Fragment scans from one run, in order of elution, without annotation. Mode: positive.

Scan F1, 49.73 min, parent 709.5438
• 187.082;4
• 185.991;29
• 184.990;36
• 183.958;100

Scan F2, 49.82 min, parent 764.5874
• 700.497;2
• 666.455;4
• 623.495;11
• 620.982;2
• 611.344;2
• 595.166;3
• 586.736;3
• 579.522;13
• 570.082;2
• 418.208;2
• 184.073;100
• 123.858;2
• 121.895;2
• 103.866;2
• 99.120;2
• 95.086;3

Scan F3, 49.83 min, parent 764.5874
• 747.620;6
• 746.544;48
• 706.690;27
• 690.567;5
• 666.639;19
• 644.665;3
• 623.464;100
• 621.699;5
• 579.607;43
• 578.723;20
• 577.604;11
• 425.503;4
• 420.359;3
• 383.297;5
• 364.185;4
• 354.340;3
• 267.171;3
• 184.014;34

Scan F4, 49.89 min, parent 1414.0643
• 1355.100;2
• 1354.118;4
• 891.684;2
• 890.665;6
• 889.652;4
• 792.725;1
• 722.618;3
• 721.624;14
• 720.668;13
• 709.468;1
• 708.532;21
• 707.600;100
• 706.759;89

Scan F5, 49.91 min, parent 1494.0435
• 1475.418;21
• 1448.589;15
• 1326.692;14
• 1249.113;20
• 1164.654;30
• 1056.603;16
• 973.730;33
• 971.884;12
• 886.408;24
• 885.476;20
• 859.724;35
• 802.654;23
• 801.779;12
• 789.003;34
• 786.821;33
• 720.613;31
• 707.773;37
• 706.673;100

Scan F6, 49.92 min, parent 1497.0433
• 1479.069;18
• 1432.398;12
• 1115.012;21
• 977.953;29
• 974.796;35
• 890.860;13
• 889.719;21
• 807.800;12
• 804.977;13
• 802.693;14
• 794.697;12
• 791.634;25
• 790.692;100
• 789.455;28
• 728.653;25
• 708.690;28
• 706.633;21
• 703.679;26

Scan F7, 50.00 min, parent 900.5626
• 883.353;16
• 882.658;33
• 881.926;50
• 866.592;5
• 841.717;11
• 813.548;69
• 812.650;20
• 802.646;7
• 773.850;6
• 769.683;10
• 715.514;100
• 665.555;10
• 645.624;7
• 572.342;34
• 571.449;5
• 527.324;17
• 526.261;9
• 269.172;15

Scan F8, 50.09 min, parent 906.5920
• 890.153;24
• 889.534;90
• 888.692;67
• 887.656;30
• 861.674;88
• 848.716;100
• 846.715;26
• 819.508;34
• 721.612;97
• 699.842;21
• 652.502;34
• 627.513;58
• 522.472;22
• 497.440;22
• 429.085;45
• 283.268;30
• 267.033;28
• 208.168;26

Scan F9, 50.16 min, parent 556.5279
• 539.684;11
• 538.573;3
• 501.362;18
• 500.288;100
• 499.190;9
• 497.674;2
• 494.183;3
• 469.345;3
• 448.707;7
• 349.384;3
• 316.088;6
• 301.344;7
• 273.271;4
• 246.914;2

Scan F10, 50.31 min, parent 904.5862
• 904.592;7
• 887.789;15
• 886.803;32
• 870.512;21
• 868.578;12
• 845.613;100
• 844.656;66
• 830.535;10
• 816.488;14
• 806.876;13
• 763.800;8
• 721.759;17
• 668.716;21
• 646.455;27
• 627.804;8
• 576.411;6
• 550.557;12
• 295.076;6

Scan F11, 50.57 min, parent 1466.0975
• 1407.184;2
• 1406.138;4
• 917.710;2
• 916.740;7
• 915.715;5
• 818.686;2
• 817.703;1
• 748.640;3
• 747.667;16
• 746.649;14
• 734.612;18
• 733.646;100
• 732.721;91

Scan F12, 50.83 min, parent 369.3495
• 369.345;54
• 287.234;65
• 273.199;44
• 259.222;62
• 257.184;59
• 247.289;22
• 243.171;100
• 233.181;60
• 229.139;31
• 219.152;28
• 215.146;38
• 203.123;47
• 189.089;46
• 175.077;30
• 161.073;54
• 149.080;26
• 147.042;36
• 135.043;41

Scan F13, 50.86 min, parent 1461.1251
• 1442.568;2
• 1402.141;1
• 915.756;100
• 915.113;21
• 913.777;8
• 912.784;6
• 856.627;1
• 835.852;2
• 746.690;14
• 743.703;3
• 733.599;2
• 732.602;73
• 731.694;9
• 730.629;15
• 729.686;54
• 711.714;3

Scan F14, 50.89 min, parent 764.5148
• 747.714;6
• 746.815;100
• 666.489;16
• 623.818;32
• 341.404;6
• 184.106;18

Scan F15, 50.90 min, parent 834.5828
• 817.788;20
• 816.747;10
• 747.628;100
• 736.575;65
• 688.610;14
• 649.645;45
• 627.456;19
• 568.534;14
• 551.628;12
• 550.988;34
• 550.231;33
• 506.262;12
• 505.457;19
• 428.424;29
• 393.210;16
• 365.224;15
• 186.065;14
• 184.940;19

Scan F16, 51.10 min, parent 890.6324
• 873.755;16
• 835.354;7
• 833.594;26
• 832.509;76
• 831.556;2
• 760.730;8
• 709.453;5
• 708.469;100
• 706.731;5
• 698.643;5
• 697.127;9
• 636.647;5
• 628.640;7
• 539.292;5
• 506.359;2
• 409.197;4
• 385.104;3
• 265.150;7

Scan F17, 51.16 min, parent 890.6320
• 872.472;3
• 832.702;12
• 831.552;28
• 802.682;3
• 773.632;5
• 759.763;4
• 723.857;6
• 707.965;6
• 707.359;100
• 706.515;3
• 705.606;5
• 703.544;14
• 671.595;16
• 644.838;3
• 505.125;4
• 286.846;3
• 284.178;10
• 241.032;2

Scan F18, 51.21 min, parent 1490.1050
• 1431.117;6
• 941.734;4
• 915.671;7
• 843.826;2
• 817.738;2
• 783.661;5
• 782.652;5
• 772.754;14
• 772.117;2
• 759.573;2
• 758.731;100
• 757.709;1
• 746.700;15
• 733.777;1
• 732.602;96
• 707.712;3
• 706.671;4

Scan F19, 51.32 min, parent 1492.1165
• 1433.443;2
• 1432.234;11
• 942.721;5
• 941.577;2
• 916.744;4
• 915.801;4
• 844.728;2
• 818.871;1
• 773.633;15
• 772.725;15
• 760.692;10
• 759.618;91
• 758.618;82
• 747.687;14
• 746.728;17
• 734.678;4
• 733.639;100
• 732.619;65

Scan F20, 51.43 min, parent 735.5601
• 187.081;2
• 186.077;21
• 185.077;30
• 184.073;100
• 125.000;4

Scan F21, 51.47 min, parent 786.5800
• 187.081;10
• 186.077;43
• 185.077;41
• 184.073;100
• 127.003;1
• 125.000;4
• 98.984;1

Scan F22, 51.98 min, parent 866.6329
• 849.728;10
• 819.740;15
• 808.664;39
• 807.440;43
• 768.855;18
• 751.565;13
• 725.773;25
• 724.639;24
• 683.589;100
• 681.805;5
• 610.466;14
• 602.380;27
• 304.160;12
• 261.118;6
• 244.094;5
• 242.212;13
• 184.000;8

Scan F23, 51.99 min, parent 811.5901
• 187.080;2
• 186.077;20
• 185.077;30
• 184.073;100
• 125.000;3

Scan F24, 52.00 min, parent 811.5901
• 713.605;11
• 524.419;1
• 187.027;2
• 186.040;22
• 184.994;40
• 184.007;100

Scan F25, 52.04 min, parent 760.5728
• 186.046;11
• 185.039;26
• 184.057;100

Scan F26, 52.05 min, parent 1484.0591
• 1424.183;11
• 946.717;11
• 944.984;4
• 943.750;3
• 903.485;9
• 808.815;8
• 782.740;11
• 764.776;16
• 762.643;52
• 761.832;32
• 737.825;9
• 725.721;6
• 724.814;17
• 723.798;8
• 722.639;47
• 721.629;17
• 720.658;100
• 676.723;7

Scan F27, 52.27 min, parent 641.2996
• 624.453;55
• 386.397;11
• 339.963;5
• 311.387;30
• 300.288;4
• 284.078;12
• 283.262;100
• 267.193;5
• 255.295;11
• 249.238;2
• 203.185;10
• 165.092;5
• 137.128;8

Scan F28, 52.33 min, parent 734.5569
• 734.567;14
• 675.621;1
• 636.738;1
• 538.457;1
• 497.424;2
• 496.779;2
• 186.107;9
• 185.082;18
• 184.011;100

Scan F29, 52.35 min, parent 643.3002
• 626.283;100
• 625.129;7
• 531.715;7
• 487.366;3
• 342.118;3
• 341.070;5
• 339.801;10
• 267.262;31

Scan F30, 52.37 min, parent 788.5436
• 745.627;100
• 744.856;24
• 648.019;10
• 603.937;26
• 212.126;5
• 209.155;11
• 184.989;46

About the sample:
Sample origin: Mus musculus
MS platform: LTQ Orbitrap Velos
Treatment: mock (PBS)
Method: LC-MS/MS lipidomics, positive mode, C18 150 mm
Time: 2 days
Material: brain cortex
Strain: C57BL/6J
Extract: MPLEx chloroform/methanol, lipid phase
Study: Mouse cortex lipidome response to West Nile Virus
